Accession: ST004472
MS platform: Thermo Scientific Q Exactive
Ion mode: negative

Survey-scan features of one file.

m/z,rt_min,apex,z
330.988,14.67,8.0e4,-
101.006,14.67,7.6e4,-
236.065,14.69,3.4e5,-
201.020,14.69,2.9e5,-
516.950,14.69,2.4e5,-
265.075,14.69,2.4e5,-
140.991,14.69,2.2e5,-
225.994,14.69,2.0e5,-
268.041,14.69,1.4e5,-
181.087,14.69,1.3e5,-
137.027,14.69,1.2e5,-
343.001,14.71,2.2e5,-
565.968,14.71,1.6e5,-
263.148,14.71,1.2e5,-
425.004,14.71,1.1e5,-
364.060,14.71,1.1e5,-
471.984,14.71,1.1e5,-
143.075,14.71,1.1e5,-
754.973,14.71,1.0e5,-
140.979,14.71,9.8e4,-
141.040,14.74,3.7e5,-
606.970,14.74,1.6e5,-
352.213,14.74,1.5e5,-
350.044,14.74,1.4e5,-
688.972,14.74,1.3e5,-
463.012,14.74,1.2e5,-
446.062,14.74,6.1e4,-
113.993,14.74,5.9e4,-
554.014,14.76,3.4e5,-
504.970,14.76,3.2e5,-
329.987,14.76,2.7e5,-
141.043,14.76,2.1e5,-
344.812,14.76,2.0e5,-
592.976,14.76,1.8e5,-
198.975,14.76,1.7e5,-
802.952,14.76,1.7e5,-
432.047,14.76,1.6e5,-
524.967,14.76,1.4e5,-
282.057,14.76,1.3e5,-
248.997,14.76,1.2e5,-
426.737,14.76,7.0e4,-
598.954,14.78,4.0e5,-
860.994,14.78,3.6e5,-
822.981,14.78,3.2e5,-
669.478,14.78,3.1e5,2
803.960,14.78,2.9e5,-
647.971,14.78,2.9e5,-
362.981,14.78,2.8e5,-
157.011,14.78,2.3e5,-
511.025,14.78,2.2e5,-
331.000,14.78,1.7e5,-
813.014,14.78,1.3e5,-
568.009,14.78,6.4e4,-
710.479,14.81,3.8e5,2
649.009,14.81,3.7e5,1
717.017,14.81,2.8e5,-
628.477,14.81,2.7e5,-
381.009,14.81,2.1e5,-
636.492,14.81,1.8e5,-
674.979,14.81,1.7e5,-
504.995,14.81,1.6e5,-
886.466,14.81,7.5e4,-
676.992,14.83,3.2e5,-
904.983,14.83,2.0e5,-
140.008,14.83,1.9e5,-
344.810,14.83,1.8e5,-
632.526,14.83,1.7e5,-
664.983,14.83,8.1e4,-
141.045,14.85,2.5e5,-
156.001,14.85,1.9e5,-
318.068,14.85,1.5e5,-
942.996,14.85,7.7e4,-
763.462,14.85,5.4e4,-
124.001,14.88,4.1e5,-
537.016,14.88,3.9e5,-
141.052,14.88,2.2e5,-
265.016,14.88,2.0e5,-
729.974,14.88,2.0e5,-
804.462,14.88,1.9e5,-
721.957,14.88,1.8e5,-
345.219,14.88,1.7e5,-
873.983,14.90,4.0e5,2
837.996,14.90,2.5e5,-
956.487,14.90,2.4e5,-
471.008,14.90,2.3e5,-
82.003,14.90,1.9e5,-
595.491,14.90,1.9e5,2
636.018,14.90,9.3e4,-
810.525,14.90,9.2e4,-
511.016,14.90,9.1e4,-
740.978,14.92,3.2e5,-
945.007,14.92,2.4e5,-
662.009,14.92,2.4e5,-
82.003,14.92,2.4e5,-
155.032,14.92,2.2e5,-
493.491,14.92,1.8e5,-
884.954,14.92,1.6e5,-
897.496,14.94,3.8e5,-
621.008,14.94,3.1e5,-
632.530,14.94,3.1e5,-
755.992,14.94,2.9e5,-
494.994,14.94,2.0e5,-
586.998,14.94,8.1e4,-
280.978,14.97,2.8e5,-
576.972,14.97,2.1e5,-
526.987,14.97,2.0e5,-
577.547,14.97,9.6e4,-
203.032,14.97,9.5e4,-
673.027,14.99,4.0e5,-
635.991,14.99,3.2e5,-
744.513,14.99,3.2e5,-
209.999,14.99,2.6e5,-
374.005,14.99,2.5e5,-
703.511,14.99,2.1e5,-
97.026,14.99,8.0e4,-
985.507,15.01,3.2e5,-
963.050,15.01,2.8e5,-
444.984,15.01,2.5e5,-
798.544,15.01,2.3e5,-
714.428,15.01,1.9e5,-
104.035,15.01,1.1e5,-
72.072,15.01,7.5e4,-
915.485,15.02,2.5e5,-
967.966,15.02,2.3e5,-
920.498,15.02,1.9e5,-
388.273,15.02,1.9e5,-
921.549,15.02,9.7e4,-
563.012,15.03,4.2e5,-
863.005,15.03,3.4e5,-
636.043,15.03,3.0e5,-
701.022,15.03,2.5e5,-
226.027,15.03,2.3e5,-
927.967,15.03,8.3e4,-
99.037,15.03,7.3e4,-
633.537,15.04,3.8e5,-
905.009,15.04,3.2e5,-
879.498,15.04,2.1e5,-
619.019,15.05,3.5e5,-
955.986,15.05,3.5e5,-
82.003,15.05,2.0e5,-
158.939,15.06,2.4e5,-
838.496,15.06,1.7e5,-
662.998,15.06,1.6e5,-
921.047,15.07,4.2e5,-
118.969,15.07,4.0e5,-
785.014,15.07,3.3e5,2
996.988,15.07,2.4e5,-
306.198,15.07,1.9e5,-
292.003,15.07,1.9e5,-
140.838,15.07,1.2e5,-
880.548,15.08,1.9e5,-
851.526,15.08,9.7e4,-
944.507,15.09,4.2e5,-
703.011,15.09,4.0e5,-
974.028,15.09,3.7e5,-
225.026,15.09,3.1e5,-
633.546,15.09,2.7e5,-
715.651,15.09,1.9e5,-
949.017,15.09,1.9e5,2
305.857,15.09,1.7e5,-
714.433,15.09,1.5e5,-
304.961,15.09,1.4e5,-
826.015,15.10,3.9e5,2
472.036,15.10,3.9e5,-
987.011,15.10,2.5e5,-
933.529,15.10,1.7e5,-
85.595,15.10,9.4e4,-
961.501,15.10,8.6e4,-
522.010,15.10,6.5e4,-
892.025,15.11,3.9e5,-
674.538,15.11,3.3e5,-
224.131,15.11,8.5e4,-
98.975,15.11,6.0e4,-
933.027,15.12,4.3e5,-
632.523,15.12,2.9e5,-
691.185,15.12,2.3e5,-
715.643,15.12,1.8e5,-
72.072,15.12,6.0e4,-
554.039,15.13,3.8e5,-
227.086,15.13,1.5e5,-
990.019,15.13,8.1e4,-
867.016,15.13,2.9e5,1
128.004,15.13,2.4e5,-
769.524,15.13,1.9e5,-
863.505,15.13,8.2e4,-
198.975,15.13,7.5e4,-
374.013,15.14,1.5e5,-
513.488,15.14,9.2e4,-
810.023,15.15,4.3e5,-
687.020,15.15,4.2e5,-
914.985,15.15,3.4e5,-
141.235,15.15,1.4e5,-
388.275,15.15,8.6e4,-
703.512,15.15,8.5e4,-
567.005,15.16,4.3e5,-
731.012,15.16,2.7e5,-
120.020,15.16,2.0e5,-
927.968,15.16,1.6e5,-
681.961,15.16,6.9e4,-
792.983,15.16,6.3e4,-
456.017,15.16,6.3e4,-
649.009,15.17,4.1e5,-
635.991,15.17,3.4e5,1
238.994,15.17,2.1e5,-
224.999,15.17,1.9e5,-
674.979,15.17,1.4e5,-
331.000,15.17,7.0e4,-
92.034,15.17,6.2e4,-
885.964,15.18,2.6e5,-
669.478,15.18,2.5e5,-
628.476,15.18,1.6e5,-
113.993,15.18,1.5e5,-
375.178,15.18,1.4e5,-
595.491,15.18,1.3e5,-
967.966,15.18,1.3e5,-
223.057,15.18,1.1e5,-
534.493,15.19,3.3e5,-
381.009,15.19,1.6e5,-
884.955,15.19,1.4e5,-
636.492,15.19,1.3e5,-
592.976,15.19,1.2e5,-
99.038,15.19,1.0e5,-
258.047,15.19,9.4e4,-
140.839,15.19,8.4e4,-
763.462,15.19,6.1e4,-
803.961,15.20,2.1e5,-
647.971,15.20,1.8e5,-
721.958,15.20,1.6e5,-
463.012,15.20,1.4e5,-
845.965,15.20,1.4e5,-
263.148,15.20,1.3e5,-
140.837,15.20,1.3e5,-
330.988,15.20,9.7e4,-
966.958,15.20,6.1e4,-
97.026,15.20,4.8e4,-
118.975,15.20,4.7e4,-
658.975,15.21,3.7e5,-
553.988,15.21,3.7e5,1
512.986,15.21,2.1e5,-
265.016,15.21,1.8e5,-
688.972,15.21,1.7e5,-
149.055,15.21,1.6e5,-
722.459,15.21,4.4e4,-
426.738,15.21,4.3e4,-
598.954,15.22,3.9e5,-
545.972,15.22,3.2e5,-
225.994,15.22,3.1e5,-
141.048,15.22,1.6e5,-
565.968,15.22,1.4e5,-
340.989,15.22,1.4e5,-
442.992,15.22,1.4e5,-
104.035,15.22,1.3e5,-
343.001,15.22,1.3e5,-
267.090,15.22,1.2e5,-
262.877,15.22,1.1e5,-
729.975,15.22,1.1e5,-
140.992,15.23,2.9e5,-
740.978,15.23,2.7e5,-
504.970,15.23,2.5e5,-
100.010,15.23,2.1e5,-
472.003,15.23,2.0e5,-
639.955,15.23,1.5e5,-
345.221,15.23,1.4e5,-
142.012,15.23,1.3e5,-
524.966,15.23,1.3e5,-
554.489,15.23,1.2e5,2
344.812,15.23,1.2e5,-
137.027,15.23,1.1e5,-
140.978,15.23,9.2e4,-
203.032,15.23,9.1e4,-
389.005,15.23,8.1e4,-
508.963,15.23,7.3e4,-
180.037,15.24,3.7e5,-
307.997,15.24,3.4e5,-
201.020,15.24,3.1e5,-
197.048,15.24,2.8e5,-
360.989,15.24,1.7e5,-
265.074,15.24,1.6e5,-
140.798,15.24,1.5e5,-
576.972,15.24,1.4e5,-
185.076,15.24,1.3e5,-
606.969,15.24,1.2e5,-
181.087,15.24,1.2e5,-
99.038,15.24,1.1e5,-
117.001,15.24,7.8e4,-
140.944,15.24,7.4e4,-
346.010,15.24,6.0e4,-
425.004,15.24,4.2e4,-
364.060,15.24,3.9e4,-
236.065,15.25,3.2e5,-
141.037,15.25,2.6e5,-
82.003,15.25,1.5e5,-
156.998,15.25,8.4e4,-
140.970,15.25,5.6e4,-
166.983,15.26,3.1e5,-
183.013,15.26,1.6e5,-
215.015,15.26,1.3e5,-
318.068,15.26,1.2e5,-
720.949,15.26,1.2e5,-
638.947,15.26,1.1e5,-
141.056,15.26,8.1e4,-
101.006,15.26,7.5e4,-
245.097,15.26,7.3e4,-
123.048,15.26,6.6e4,-
786.921,15.26,5.9e4,-
426.960,15.26,5.7e4,-
557.952,15.26,5.7e4,-
125.993,15.26,5.6e4,-
493.985,15.26,4.8e4,-
196.994,15.27,4.1e5,-
141.042,15.27,3.2e5,-
516.951,15.27,2.4e5,-
227.004,15.27,1.3e5,-
98.975,15.27,1.0e5,-
278.986,15.27,9.8e4,-
158.989,15.27,9.4e4,-
118.041,15.27,9.3e4,-
146.024,15.27,7.9e4,-
141.196,15.27,6.8e4,-
168.066,15.27,6.7e4,-
293.016,15.27,5.7e4,-
90.019,15.27,5.7e4,-
83.025,15.28,2.7e5,-
352.212,15.28,1.4e5,-
283.028,15.28,1.3e5,-
235.181,15.28,1.3e5,-
344.958,15.28,6.7e4,-
93.046,15.28,6.4e4,-
483.965,15.28,6.4e4,-
178.983,15.28,6.3e4,-
257.015,15.28,6.1e4,-
138.987,15.28,5.9e4,-
536.946,15.28,5.6e4,-
197.993,15.28,5.0e4,-
72.009,15.28,4.8e4,-
260.998,15.28,1.7e5,-
387.266,15.28,1.1e5,-
227.086,15.28,9.4e4,-
225.169,15.28,7.0e4,-
345.218,15.28,5.4e4,-
651.936,15.28,4.3e4,-
181.088,15.29,6.8e4,-
263.150,15.29,4.6e4,-
135.945,15.29,4.0e4,-
123.025,15.29,3.8e4,-
118.051,15.30,1.6e5,-
141.041,15.30,1.5e5,-
156.998,15.30,1.1e5,-
89.024,15.31,2.9e5,-
247.984,15.31,1.6e5,-
104.035,15.31,1.3e5,-
232.979,15.31,1.2e5,-
141.048,15.31,1.2e5,-
72.993,15.31,6.6e4,-
248.985,15.31,5.9e4,-
622.915,15.31,5.5e4,-
234.150,15.31,5.3e4,-
173.957,15.31,4.5e4,-
130.060,15.31,3.8e4,-
224.165,15.32,3.7e5,-
147.946,15.32,2.8e5,-
154.947,15.32,2.6e5,-
434.948,15.32,1.9e5,-
278.000,15.32,1.5e5,-
149.944,15.32,1.3e5,-
293.999,15.32,8.9e4,-
103.956,15.32,8.3e4,-
155.027,15.32,7.2e4,-
162.939,15.32,6.2e4,-
196.072,15.32,5.5e4,-
119.976,15.32,4.1e4,-
248.072,15.32,3.8e4,-
258.986,15.33,2.0e5,-
235.953,15.33,1.9e5,-
98.975,15.33,1.2e5,-
242.994,15.33,1.1e5,-
313.930,15.33,1.1e5,-
232.924,15.33,6.1e4,-
556.943,15.33,6.0e4,-
244.993,15.33,5.5e4,-
147.962,15.33,5.4e4,-
338.998,15.33,4.6e4,-
126.859,15.34,6.8e4,-
200.023,15.34,6.3e4,-
176.044,15.34,6.0e4,-
137.024,15.34,5.6e4,-
141.056,15.34,4.8e4,-
355.977,15.34,4.7e4,-
140.009,15.34,4.6e4,-
136.040,15.34,4.3e4,-
183.069,15.34,3.8e4,-
161.035,15.34,3.7e4,-
140.969,15.34,3.7e4,-
148.970,15.35,7.9e4,-
262.955,15.35,5.8e4,-
101.981,15.36,3.3e5,-
299.006,15.36,2.4e5,-
352.945,15.36,2.1e5,1
117.928,15.36,1.6e5,1
99.037,15.36,9.8e4,-
